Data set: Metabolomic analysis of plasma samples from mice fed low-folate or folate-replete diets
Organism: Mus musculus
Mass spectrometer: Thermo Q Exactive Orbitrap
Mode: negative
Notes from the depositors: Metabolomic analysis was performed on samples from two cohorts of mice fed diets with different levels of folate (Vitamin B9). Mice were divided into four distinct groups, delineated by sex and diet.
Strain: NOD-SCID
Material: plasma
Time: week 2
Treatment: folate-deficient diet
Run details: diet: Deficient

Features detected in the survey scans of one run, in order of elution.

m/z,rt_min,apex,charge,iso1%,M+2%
280.087,6.44,3.8e4,-,-,-
311.170,6.44,3.8e4,-,-,-
142.066,6.46,4.2e5,-,-,-
204.081,6.46,2.9e5,-,-,-
655.229,6.46,2.5e5,-,-,-
140.987,6.46,2.3e5,-,-,-
465.305,6.46,1.2e5,-,-,-
292.892,6.46,1.0e5,-,-,-
303.001,6.46,1.0e5,-,-,-
385.035,6.46,7.9e4,-,-,-
671.203,6.46,7.1e4,1,52,-
320.063,6.46,6.9e4,-,-,-
221.155,6.46,6.7e4,-,-,-
186.056,6.46,6.6e4,-,-,-
962.664,6.46,6.5e4,-,-,-
881.304,6.46,6.5e4,-,-,-
203.067,6.46,5.4e4,-,-,-
138.860,6.46,5.3e4,-,-,-
416.167,6.46,5.2e4,-,-,-
866.320,6.46,4.9e4,-,-,-
236.950,6.46,4.8e4,-,-,-
203.157,6.46,4.7e4,-,-,-
150.049,6.46,4.6e4,-,-,-
292.016,6.46,4.0e4,-,-,-
330.001,6.46,3.9e4,-,-,-
232.925,6.48,4.5e5,-,-,-
203.075,6.48,3.1e5,1,9,-
336.899,6.48,2.1e5,-,-,-
142.999,6.48,8.9e4,-,-,-
203.161,6.48,7.1e4,-,-,-
452.141,6.48,5.0e4,-,-,-
562.973,6.48,4.3e4,-,-,-
172.062,6.48,4.2e4,-,-,-
861.556,6.48,3.7e4,-,-,-
440.873,6.48,3.7e4,-,-,-
415.175,6.50,1.9e5,-,-,-
437.015,6.50,1.7e5,-,-,-
233.925,6.50,7.5e4,-,-,-
190.055,6.50,6.2e4,-,-,-
208.935,6.50,5.5e4,-,-,-
419.012,6.50,4.2e4,-,-,-
244.119,6.50,3.9e4,-,-,-
155.083,6.50,3.8e4,-,-,-
324.073,6.50,3.7e4,-,-,-
235.073,6.50,3.6e4,-,-,-
310.097,6.52,3.6e5,1,11,-
243.018,6.52,3.4e5,-,-,-
316.111,6.52,1.0e5,-,-,-
184.062,6.52,5.2e4,-,-,-
496.123,6.52,5.2e4,-,-,-
157.077,6.52,5.1e4,-,-,-
380.906,6.52,4.4e4,-,-,-
253.050,6.54,1.1e5,-,-,-
238.987,6.54,5.2e4,-,-,-
328.024,6.56,1.2e5,-,-,-
281.032,6.56,6.2e4,-,-,-
226.039,6.56,3.9e4,-,-,-
241.039,6.58,1.5e5,-,-,-
451.137,6.58,1.4e5,-,-,-
182.013,6.58,1.2e5,-,-,-
159.030,6.58,6.3e4,-,-,-
310.903,6.58,5.6e4,-,-,-
170.083,6.58,5.5e4,-,-,-
337.899,6.58,4.8e4,-,-,-
467.111,6.58,3.6e4,-,-,-
322.010,6.59,2.6e5,1,12,-
265.057,6.59,1.9e5,1,15,-
348.088,6.59,1.4e5,1,26,-
392.127,6.59,9.9e4,-,-,-
201.114,6.59,7.1e4,-,-,-
411.091,6.59,5.8e4,-,-,-
414.109,6.59,4.5e4,-,-,-
189.089,6.59,4.3e4,-,-,-
296.764,6.61,9.1e4,-,-,-
301.141,6.61,7.2e4,-,-,-
94.982,6.61,5.5e4,-,-,-
331.030,6.61,5.0e4,-,-,-
229.156,6.63,1.0e5,-,-,-
495.120,6.65,1.8e5,-,-,-
298.914,6.65,6.4e4,-,-,-
185.057,6.65,6.1e4,-,-,-
361.039,6.65,3.7e4,-,-,-
194.058,6.67,6.3e4,-,-,-
142.051,6.67,5.9e4,-,-,-
343.065,6.67,4.4e4,-,-,-
317.996,6.67,4.1e4,-,-,-
280.903,6.67,4.0e4,-,-,-
126.020,6.69,1.9e5,-,-,-
292.768,6.69,8.9e4,-,-,-
144.046,6.69,5.0e4,-,-,-
122.968,6.69,4.2e4,-,-,-
192.034,6.69,3.9e4,-,-,-
144.031,6.71,2.9e5,-,-,-
180.053,6.71,9.6e4,-,-,-
127.051,6.71,6.5e4,-,-,-
82.030,6.71,3.9e4,-,-,-
249.008,6.73,3.5e5,1,9,-
242.079,6.73,2.4e5,1,12,-
294.766,6.73,1.4e5,-,-,-
159.078,6.73,3.9e4,-,-,-
